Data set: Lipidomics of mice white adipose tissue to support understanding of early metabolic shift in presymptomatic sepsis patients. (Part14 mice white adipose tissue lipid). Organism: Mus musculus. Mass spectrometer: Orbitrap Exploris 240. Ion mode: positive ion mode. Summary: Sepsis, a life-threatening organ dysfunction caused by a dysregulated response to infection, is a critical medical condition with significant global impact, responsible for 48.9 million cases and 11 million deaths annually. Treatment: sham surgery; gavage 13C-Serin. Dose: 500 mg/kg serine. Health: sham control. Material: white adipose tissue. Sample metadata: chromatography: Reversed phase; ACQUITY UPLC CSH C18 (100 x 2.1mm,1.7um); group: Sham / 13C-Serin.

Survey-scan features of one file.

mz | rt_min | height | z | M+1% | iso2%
878.241 | 7.51 | 1.2e6 | - | - | -
879.243 | 7.51 | 1.2e6 | - | - | -
789.233 | 7.51 | 9.0e5 | - | - | -
893.257 | 7.51 | 8.3e5 | - | - | -
841.153 | 7.51 | 3.4e5 | 1 | 85 | 63
818.194 | 7.52 | 4.0e6 | 1 | 71 | 44
686.219 | 7.52 | 2.4e6 | 1 | 65 | 54
864.230 | 7.52 | 1.6e6 | 1 | 64 | 82
892.257 | 7.52 | 5.8e5 | - | - | -
834.220 | 7.52 | 3.7e5 | - | - | -
836.199 | 7.53 | 4.1e6 | 1 | 70 | 61
536.504 | 7.53 | 4.1e6 | - | - | -
830.568 | 7.53 | 7.9e5 | 1 | 58 | -
913.198 | 7.53 | 7.4e5 | 1 | 74 | -
912.199 | 7.54 | 7.1e5 | - | - | -
203.081 | 7.54 | 4.5e5 | - | - | -
604.493 | 7.54 | 4.4e5 | - | - | -
759.501 | 7.55 | 1.2e6 | - | - | -
802.159 | 7.55 | 3.8e5 | 1 | 68 | -
831.658 | 7.56 | 7.2e5 | - | - | -
816.622 | 7.56 | 6.1e5 | - | - | -
917.545 | 7.56 | 6.0e5 | 1 | 68 | -
770.563 | 7.56 | 5.0e5 | - | - | -
846.539 | 7.56 | 4.0e5 | - | - | -
720.551 | 7.56 | 3.3e5 | - | - | -
202.078 | 7.57 | 4.5e6 | - | - | -
790.576 | 7.57 | 2.2e6 | 1 | 53 | 19
759.645 | 7.57 | 1.4e6 | - | - | -
203.086 | 7.57 | 9.1e5 | - | - | -
910.511 | 7.57 | 6.7e5 | - | - | -
942.526 | 7.57 | 4.8e5 | 1 | 56 | -
834.528 | 7.57 | 4.6e5 | - | - | -
796.525 | 7.58 | 4.3e6 | 1 | 52 | 18
842.522 | 7.58 | 1.3e6 | 1 | 61 | -
848.543 | 7.58 | 8.3e5 | 1 | 50 | -
769.557 | 7.58 | 7.3e5 | 2 | 109 | -
914.530 | 7.58 | 5.7e5 | 1 | 47 | -
815.554 | 7.58 | 5.6e5 | 1 | 48 | -
1148.842 | 7.58 | 4.3e5 | - | - | -
811.539 | 7.58 | 3.8e5 | 2 | 90 | -
777.540 | 7.59 | 9.4e5 | 2 | 103 | -
398.762 | 7.59 | 8.2e5 | 2 | 60 | -
781.056 | 7.59 | 6.8e5 | - | - | -
817.623 | 7.59 | 6.3e5 | - | - | -
985.530 | 7.59 | 3.8e5 | - | - | -
865.530 | 7.60 | 5.0e5 | - | - | -
986.220 | 7.60 | 3.6e5 | 1 | 95 | -
911.512 | 7.60 | 3.5e5 | - | - | -
1182.331 | 7.60 | 3.4e5 | 2 | 134 | -
978.497 | 7.60 | 3.3e5 | - | - | -
758.452 | 7.61 | 9.3e5 | 1 | 59 | -
711.205 | 7.61 | 5.0e5 | 1 | 61 | -
862.286 | 7.61 | 4.9e5 | 1 | 61 | 66
240.096 | 7.61 | 3.9e5 | - | - | -
579.105 | 7.61 | 3.5e5 | - | - | -
725.165 | 7.63 | 4.4e5 | 1 | 62 | 65
832.659 | 7.63 | 3.5e5 | - | - | -
797.162 | 7.64 | 3.4e6 | 1 | 72 | 65
781.187 | 7.64 | 3.3e6 | 1 | 74 | 62
838.560 | 7.64 | 1.3e6 | 1 | 71 | -
832.296 | 7.64 | 1.0e6 | 1 | 74 | 52
758.223 | 7.64 | 7.2e5 | 1 | 58 | -
686.182 | 7.64 | 4.8e5 | - | - | -
687.183 | 7.64 | 4.3e5 | 1 | 66 | -
803.249 | 7.65 | 7.9e5 | - | - | -
802.245 | 7.65 | 7.7e5 | - | - | -
790.248 | 7.66 | 8.4e5 | 1 | 73 | 52
690.508 | 7.67 | 3.4e5 | 1 | 56 | -
698.514 | 7.69 | 3.4e5 | - | - | -
724.529 | 7.73 | 4.3e5 | 1 | 44 | -
717.590 | 7.76 | 1.9e6 | 1 | 46 | 11
488.434 | 7.76 | 7.9e5 | - | - | -
687.219 | 7.77 | 7.4e5 | - | - | -
445.368 | 7.78 | 1.9e6 | 1 | 42 | -
224.128 | 7.78 | 1.0e6 | - | - | -
688.216 | 7.78 | 5.4e5 | - | - | -
955.757 | 7.78 | 4.5e5 | 1 | 61 | -
906.312 | 7.78 | 4.1e5 | 1 | 80 | -
721.163 | 7.78 | 3.7e5 | - | - | -
585.449 | 7.79 | 9.0e5 | 1 | 43 | -
950.801 | 7.79 | 3.6e5 | 1 | 56 | -
933.776 | 7.79 | 3.6e5 | - | - | -
742.282 | 7.80 | 8.4e5 | 1 | 72 | -
536.504 | 7.80 | 6.0e5 | 1 | 39 | -
820.585 | 7.80 | 4.2e5 | - | - | -
728.266 | 7.81 | 3.1e6 | 1 | 72 | 48
912.198 | 7.81 | 1.5e6 | - | - | -
868.539 | 7.81 | 6.4e5 | - | - | -
468.336 | 7.82 | 2.7e6 | 1 | 28 | 8
580.494 | 7.82 | 1.6e6 | 1 | 40 | -
593.158 | 7.82 | 8.2e5 | 1 | 56 | 33
940.228 | 7.82 | 7.7e5 | 1 | 88 | 64
355.070 | 7.82 | 4.8e5 | - | - | -
518.493 | 7.82 | 4.5e5 | - | - | -
762.503 | 7.82 | 3.4e5 | 1 | 44 | -
955.246 | 7.82 | 3.3e5 | 1 | 87 | 49
852.229 | 7.83 | 3.4e6 | 1 | 83 | 72
834.600 | 7.83 | 2.4e6 | 1 | 51 | 18
908.292 | 7.83 | 1.7e6 | 1 | 79 | 59
881.735 | 7.83 | 1.3e6 | 1 | 69 | 23
914.195 | 7.83 | 1.2e6 | 1 | 48 | 29
822.540 | 7.83 | 1.0e6 | 1 | 60 | 34
968.258 | 7.83 | 8.9e5 | 1 | 78 | 65
894.276 | 7.83 | 8.0e5 | 1 | 86 | 59
566.457 | 7.83 | 4.3e5 | 1 | 40 | -
873.161 | 7.83 | 3.9e5 | 1 | 64 | 68
913.197 | 7.84 | 1.2e6 | - | - | -
601.422 | 7.84 | 8.5e5 | 1 | 44 | 16
788.596 | 7.84 | 8.5e5 | - | - | -
640.587 | 7.84 | 6.6e5 | - | - | -
641.592 | 7.84 | 4.5e5 | - | - | -
836.196 | 7.84 | 4.3e5 | 1 | 80 | 66
411.769 | 7.84 | 4.0e5 | 2 | 59 | -
880.261 | 7.85 | 1.5e6 | 1 | 79 | 69
489.430 | 7.87 | 6.6e5 | - | - | -
608.526 | 7.87 | 3.5e5 | 1 | 53 | -
720.554 | 7.88 | 2.2e6 | 1 | 47 | -
716.523 | 7.92 | 1.1e6 | 1 | 44 | -
761.202 | 7.96 | 8.5e5 | - | - | -
1025.338 | 7.96 | 6.5e5 | - | - | -
628.194 | 7.96 | 4.7e5 | - | - | -
792.591 | 7.98 | 1.7e6 | 1 | 64 | -
940.285 | 7.99 | 1.5e6 | - | - | -
1221.201 | 7.99 | 1.2e6 | 1 | 68 | -
909.247 | 7.99 | 9.4e5 | - | - | -
1167.133 | 7.99 | 7.9e5 | - | - | -
300.062 | 7.99 | 7.8e5 | - | - | -
1220.200 | 7.99 | 6.6e5 | - | - | -
1165.135 | 7.99 | 6.5e5 | - | - | -
957.299 | 8.00 | 3.5e6 | 1 | 48 | -
203.086 | 8.00 | 2.4e6 | - | - | -
938.286 | 8.00 | 2.4e6 | - | - | -
951.281 | 8.00 | 2.3e6 | - | - | -
950.282 | 8.00 | 7.3e5 | - | - | -
816.214 | 8.01 | 3.5e6 | 1 | 81 | 48
225.043 | 8.01 | 1.3e6 | - | - | -
892.295 | 8.01 | 1.2e6 | - | - | -
880.282 | 8.01 | 1.1e6 | - | - | -
227.448 | 8.01 | 1.0e6 | - | - | -
911.247 | 8.01 | 8.5e5 | - | - | -
231.820 | 8.01 | 7.0e5 | - | - | -
359.029 | 8.02 | 4.2e6 | 1 | 30 | -
653.125 | 8.02 | 2.5e6 | - | - | -
925.428 | 8.02 | 2.0e6 | 1 | 93 | 61
655.123 | 8.02 | 1.2e6 | - | - | -
415.037 | 8.02 | 8.2e5 | - | - | -
231.064 | 8.02 | 7.9e5 | - | - | -
932.213 | 8.02 | 6.6e5 | - | - | -
283.030 | 8.02 | 6.5e5 | - | - | -
446.121 | 8.02 | 5.9e5 | - | - | -
231.442 | 8.02 | 4.6e5 | - | - | -
299.062 | 8.03 | 3.7e6 | - | - | -
965.297 | 8.03 | 2.7e6 | - | - | -
285.010 | 8.03 | 2.4e6 | - | - | -
371.102 | 8.03 | 2.0e6 | 1 | 25 | -
939.287 | 8.03 | 1.5e6 | - | - | -
445.120 | 8.03 | 1.2e6 | - | - | -
238.099 | 8.03 | 1.1e6 | - | - | -
231.321 | 8.03 | 1.1e6 | - | - | -
784.538 | 8.03 | 8.0e5 | - | - | -
762.200 | 8.03 | 7.9e5 | - | - | -
360.363 | 8.03 | 7.1e5 | - | - | -
744.175 | 8.04 | 4.5e6 | - | - | -
815.214 | 8.04 | 3.7e6 | - | - | -
745.174 | 8.04 | 3.6e6 | 1 | 45 | -
268.978 | 8.04 | 3.5e6 | - | - | -
833.224 | 8.04 | 2.0e6 | - | - | -
429.089 | 8.04 | 1.8e6 | - | - | -
203.081 | 8.04 | 1.6e6 | - | - | -
231.071 | 8.04 | 1.5e6 | - | - | -
308.026 | 8.04 | 1.3e6 | - | - | -
341.018 | 8.04 | 1.1e6 | - | - | -
430.089 | 8.04 | 1.1e6 | - | - | -
941.284 | 8.04 | 1.1e6 | - | - | -
231.571 | 8.04 | 1.0e6 | - | - | -
227.022 | 8.04 | 9.6e5 | - | - | -
223.064 | 8.04 | 7.8e5 | - | - | -
266.999 | 8.04 | 6.1e5 | - | - | -
269.978 | 8.04 | 5.7e5 | - | - | -
1024.342 | 8.04 | 5.6e5 | - | - | -
301.058 | 8.04 | 4.2e5 | - | - | -
878.283 | 8.05 | 1.6e6 | 1 | 80 | -
654.125 | 8.05 | 1.5e6 | - | - | -
361.026 | 8.05 | 7.2e5 | - | - | -
912.215 | 8.05 | 7.1e5 | - | - | -
834.224 | 8.06 | 1.8e6 | 1 | 74 | 57
788.520 | 8.06 | 8.8e5 | - | - | -
227.452 | 8.06 | 6.6e5 | - | - | -
893.296 | 8.06 | 6.4e5 | - | - | -
240.097 | 8.06 | 5.0e5 | - | - | -
906.314 | 8.07 | 1.2e6 | - | - | -
628.195 | 8.07 | 6.3e5 | - | - | -
911.220 | 8.08 | 6.9e5 | - | - | -
601.422 | 8.08 | 4.1e5 | - | - | -
839.628 | 8.08 | 4.0e5 | - | - | -
580.494 | 8.09 | 7.2e5 | 1 | 54 | -
304.300 | 8.09 | 5.1e5 | - | - | -
743.606 | 8.11 | 4.8e5 | - | - | -
752.607 | 8.12 | 4.5e6 | - | - | -
775.595 | 8.12 | 1.8e6 | 1 | 54 | -
806.567 | 8.13 | 1.2e6 | 1 | 55 | -
866.245 | 8.13 | 9.0e5 | 1 | 78 | 66
819.608 | 8.13 | 4.0e5 | - | - | -
817.192 | 8.14 | 4.5e6 | 1 | 83 | 69
873.160 | 8.14 | 4.5e6 | 1 | 79 | 71
796.584 | 8.14 | 3.3e5 | - | - | -
858.185 | 8.15 | 4.3e6 | - | - | -
859.184 | 8.15 | 3.9e6 | 1 | 48 | 26
879.242 | 8.15 | 7.4e5 | - | - | -
745.152 | 8.16 | 1.3e6 | 1 | 65 | 53
818.606 | 8.16 | 5.0e5 | - | - | -
885.259 | 8.17 | 1.3e6 | 1 | 39 | -
746.570 | 8.18 | 1.8e6 | 1 | 35 | -
878.242 | 8.18 | 7.5e5 | - | - | -
738.505 | 8.19 | 8.1e5 | 1 | 52 | -
747.603 | 8.19 | 4.2e5 | 1 | 69 | -
1193.169 | 8.20 | 4.3e5 | 1 | 94 | 64
893.255 | 8.20 | 3.4e5 | - | - | -
227.450 | 8.21 | 9.4e5 | - | - | -
1220.200 | 8.21 | 7.4e5 | 1 | 103 | 102
788.553 | 8.21 | 3.3e5 | - | - | -
1164.138 | 8.22 | 1.1e6 | 1 | 111 | -
770.510 | 8.25 | 9.9e5 | 1 | 43 | 12
986.220 | 8.25 | 3.7e5 | 1 | 83 | 69
741.195 | 8.26 | 2.1e6 | 1 | 72 | 52
818.278 | 8.26 | 1.1e6 | 1 | 72 | 56
797.162 | 8.26 | 3.9e5 | 1 | 71 | 78
786.474 | 8.26 | 3.5e5 | 1 | 52 | -
804.265 | 8.27 | 1.6e6 | 1 | 77 | 62
1104.171 | 8.27 | 1.0e6 | 1 | 89 | 80
781.187 | 8.27 | 3.3e5 | 1 | 75 | 61
966.285 | 8.29 | 5.5e5 | - | - | -
506.493 | 8.29 | 4.4e5 | - | - | -
832.295 | 8.29 | 3.6e5 | 1 | 60 | 49
524.504 | 8.30 | 6.2e5 | 1 | 36 | -
910.218 | 8.31 | 2.3e6 | 1 | 86 | 76
967.286 | 8.31 | 5.4e5 | - | - | -
728.267 | 8.32 | 3.7e5 | 1 | 62 | 52
941.230 | 8.36 | 4.1e5 | 1 | 93 | -
968.258 | 8.37 | 7.7e5 | 1 | 92 | 79
915.202 | 8.37 | 3.7e5 | 1 | 54 | -
940.229 | 8.40 | 4.2e5 | - | - | -
634.541 | 8.41 | 2.5e6 | - | - | -
656.525 | 8.41 | 4.8e5 | 1 | 52 | -
648.557 | 8.42 | 1.3e6 | 1 | 46 | 12
836.198 | 8.42 | 6.1e5 | 1 | 78 | 80
1199.941 | 8.42 | 5.0e5 | 1 | 71 | 36
661.480 | 8.42 | 4.3e5 | 1 | 41 | -
677.455 | 8.42 | 3.3e5 | 1 | 62 | -
371.240 | 8.42 | 3.3e5 | 1 | 26 | -
796.585 | 8.43 | 2.5e6 | 1 | 47 | 17
772.585 | 8.43 | 1.8e6 | 1 | 48 | 13
764.520 | 8.43 | 1.4e6 | 1 | 51 | -
792.592 | 8.43 | 8.9e5 | 1 | 48 | 15
589.483 | 8.43 | 4.7e5 | 1 | 38 | -
815.629 | 8.43 | 3.4e5 | 1 | 46 | -
848.472 | 8.43 | 3.4e5 | 1 | 44 | -
635.544 | 8.44 | 1.0e6 | - | - | -
826.490 | 8.44 | 3.9e5 | - | - | -
718.574 | 8.44 | 3.6e5 | 1 | 54 | -
966.310 | 8.44 | 3.4e5 | 1 | 79 | 64
638.270 | 8.46 | 2.9e6 | 1 | 57 | 38
814.559 | 8.46 | 9.6e5 | 1 | 47 | 14
838.560 | 8.46 | 4.4e5 | 1 | 54 | 22
774.544 | 8.48 | 1.8e6 | 1 | 55 | 15
596.169 | 8.55 | 1.4e6 | 1 | 58 | 37
724.528 | 8.58 | 4.1e5 | - | - | -
279.232 | 8.59 | 7.8e5 | 1 | 20 | -
742.575 | 8.61 | 1.8e6 | 1 | 45 | -
768.590 | 8.62 | 4.1e6 | 1 | 50 | 13
996.200 | 8.66 | 7.5e5 | 1 | 94 | 90
954.154 | 8.67 | 3.8e6 | 1 | 85 | 80
1010.216 | 8.67 | 1.5e6 | 1 | 98 | 86
982.185 | 8.68 | 1.7e6 | 1 | 85 | 84
875.182 | 8.68 | 5.0e5 | 1 | 87 | 76
728.266 | 8.68 | 4.9e5 | - | - | -
880.261 | 8.68 | 4.9e5 | 1 | 74 | 70
1074.287 | 8.68 | 4.7e5 | 1 | 101 | 102
750.543 | 8.68 | 4.0e5 | 1 | 53 | -
852.230 | 8.69 | 8.3e5 | - | - | -
910.218 | 8.69 | 7.7e5 | 1 | 87 | 77
853.231 | 8.69 | 7.5e5 | 1 | 77 | 41
700.235 | 8.70 | 4.5e6 | 1 | 65 | 49
704.235 | 8.71 | 4.3e5 | - | - | -
729.267 | 8.71 | 3.4e5 | - | - | -
711.566 | 8.75 | 4.4e5 | 1 | 50 | 14
674.514 | 8.81 | 6.0e5 | 1 | 46 | -
594.510 | 8.81 | 3.2e5 | - | - | -
760.200 | 8.82 | 5.6e5 | 1 | 76 | 62
794.606 | 8.85 | 1.7e6 | 1 | 53 | 14
674.573 | 8.89 | 2.8e6 | 1 | 46 | 13
688.588 | 8.89 | 8.6e5 | 1 | 34 | 12
673.552 | 8.89 | 3.8e5 | - | - | -
615.498 | 8.90 | 9.1e5 | 1 | 54 | 12
659.538 | 8.90 | 3.3e5 | - | - | -
1251.971 | 8.91 | 1.1e6 | 1 | 72 | 36
768.492 | 8.91 | 3.7e5 | 1 | 49 | -
371.240 | 8.91 | 3.6e5 | - | - | -
677.455 | 8.92 | 5.1e5 | 1 | 45 | 19
1146.216 | 8.92 | 4.6e5 | 1 | 113 | 104
797.618 | 8.92 | 4.6e5 | - | - | -
1448.048 | 8.92 | 4.1e5 | 1 | 95 | 45
830.462 | 8.92 | 3.4e5 | 1 | 46 | -
1104.171 | 8.94 | 4.5e6 | 1 | 107 | -
798.600 | 8.94 | 2.2e6 | 1 | 50 | 16
1160.233 | 8.94 | 2.1e6 | 1 | 108 | 109
746.509 | 8.94 | 1.7e6 | 1 | 40 | -
661.481 | 8.94 | 7.1e5 | 1 | 45 | 12
762.476 | 8.94 | 5.4e5 | - | - | -
1132.201 | 8.95 | 8.8e5 | 1 | 92 | 109
656.525 | 8.95 | 8.0e5 | 1 | 46 | 23
754.590 | 8.95 | 3.3e5 | - | - | -
734.614 | 8.98 | 4.5e5 | - | - | -
753.584 | 8.99 | 7.0e5 | - | - | -
909.226 | 9.00 | 6.2e5 | - | - | -
954.281 | 9.01 | 1.2e6 | 1 | 96 | 81
1072.235 | 9.01 | 4.0e5 | 1 | 107 | 98
928.249 | 9.02 | 2.4e6 | 1 | 59 | 31
891.212 | 9.03 | 2.4e6 | 1 | 84 | 76
714.250 | 9.03 | 1.5e6 | 1 | 72 | 54
982.312 | 9.03 | 1.4e6 | 1 | 91 | 81
968.296 | 9.03 | 6.7e5 | 1 | 90 | 72
801.162 | 9.03 | 4.4e5 | 1 | 79 | 62
931.197 | 9.03 | 3.6e5 | 1 | 78 | 82
836.611 | 9.04 | 1.2e6 | - | - | -
1044.204 | 9.06 | 2.7e6 | 1 | 91 | 92
910.221 | 9.06 | 7.4e5 | 1 | 88 | 64
754.539 | 9.07 | 8.0e5 | 1 | 46 | -
1100.267 | 9.08 | 5.9e5 | 1 | 106 | -
756.551 | 9.10 | 2.2e6 | 1 | 45 | -
772.525 | 9.10 | 7.4e5 | 1 | 44 | 16
768.553 | 9.10 | 4.5e5 | 1 | 75 | -
1102.265 | 9.11 | 5.8e5 | 1 | 73 | 43
818.523 | 9.13 | 3.9e5 | - | - | -
734.501 | 9.14 | 3.8e5 | - | - | -
490.425 | 9.17 | 1.2e6 | 1 | 36 | 8
518.457 | 9.17 | 7.3e5 | 1 | 37 | 11
841.578 | 9.17 | 4.3e5 | - | - | -
546.488 | 9.18 | 1.0e6 | 1 | 39 | 8
653.454 | 9.18 | 5.6e5 | - | - | -
770.605 | 9.18 | 5.0e5 | 1 | 52 | -
473.399 | 9.19 | 6.4e5 | 1 | 34 | -
632.525 | 9.20 | 1.3e6 | - | - | -
840.575 | 9.20 | 7.8e5 | - | - | -
532.473 | 9.20 | 5.1e5 | - | - | -
837.617 | 9.22 | 4.1e5 | 1 | 30 | -
594.244 | 9.23 | 1.4e6 | 1 | 53 | 32
660.557 | 9.24 | 3.3e5 | - | - | -
950.248 | 9.25 | 3.8e5 | - | - | -
657.509 | 9.28 | 3.9e5 | 1 | 63 | -
1194.817 | 9.29 | 8.0e5 | 1 | 79 | 38
1215.747 | 9.29 | 5.3e5 | 1 | 85 | 39
561.449 | 9.33 | 5.2e5 | 1 | 32 | -
776.559 | 9.33 | 3.5e5 | - | - | -
577.423 | 9.33 | 3.3e5 | 1 | 32 | -
760.238 | 9.35 | 8.6e5 | 1 | 72 | 59
722.508 | 9.35 | 4.2e5 | 1 | 36 | -
890.281 | 9.38 | 3.3e5 | 1 | 71 | 89
980.333 | 9.38 | 3.3e5 | 1 | 87 | -
834.220 | 9.40 | 2.1e6 | 1 | 75 | 68
758.625 | 9.40 | 1.1e6 | 1 | 23 | -
710.573 | 9.41 | 7.7e5 | 1 | 53 | -
798.544 | 9.41 | 5.7e5 | 1 | 51 | -
782.567 | 9.42 | 2.8e6 | 1 | 43 | -
687.496 | 9.42 | 1.5e6 | - | - | -
703.470 | 9.42 | 1.3e6 | 1 | 49 | 15
1160.233 | 9.42 | 6.2e5 | - | - | -
1109.167 | 9.42 | 4.2e5 | 1 | 45 | -
724.588 | 9.42 | 3.8e5 | 1 | 48 | -
985.238 | 9.42 | 3.4e5 | - | - | -
682.541 | 9.43 | 2.5e6 | 1 | 53 | 13
757.622 | 9.43 | 2.2e6 | - | - | -
730.538 | 9.43 | 1.2e6 | 1 | 56 | 22
844.537 | 9.43 | 4.6e5 | 1 | 60 | -
1132.201 | 9.43 | 4.1e5 | 1 | 92 | 76
1104.170 | 9.44 | 1.9e6 | 1 | 100 | -
1161.234 | 9.44 | 8.4e5 | 1 | 85 | 64
1106.170 | 9.45 | 2.2e6 | 1 | 57 | 35
688.498 | 9.45 | 7.7e5 | - | - | -
798.600 | 9.46 | 6.1e5 | 1 | 62 | -
702.213 | 9.46 | 5.2e5 | - | - | -
891.212 | 9.47 | 1.4e6 | - | - | -
742.196 | 9.47 | 1.1e6 | 1 | 57 | 36
802.163 | 9.47 | 9.4e5 | - | - | -
931.253 | 9.47 | 3.8e5 | - | - | -
986.236 | 9.47 | 3.4e5 | - | - | -
954.282 | 9.49 | 2.0e6 | 1 | 85 | 72
984.311 | 9.49 | 1.6e6 | - | - | -
892.214 | 9.49 | 1.3e6 | 1 | 83 | -
860.327 | 9.49 | 1.2e6 | 1 | 81 | 69
864.266 | 9.49 | 9.6e5 | - | - | -
865.267 | 9.49 | 8.5e5 | 1 | 85 | -
820.175 | 9.49 | 6.8e5 | - | - | -
859.306 | 9.49 | 6.4e5 | - | - | -
819.358 | 9.49 | 5.7e5 | - | - | -
845.291 | 9.49 | 5.4e5 | - | - | -
839.210 | 9.49 | 5.2e5 | 1 | 75 | 87
968.295 | 9.50 | 8.0e5 | 1 | 81 | 82
931.199 | 9.50 | 6.0e5 | 1 | 76 | 71
355.070 | 9.50 | 5.5e5 | 1 | 31 | -
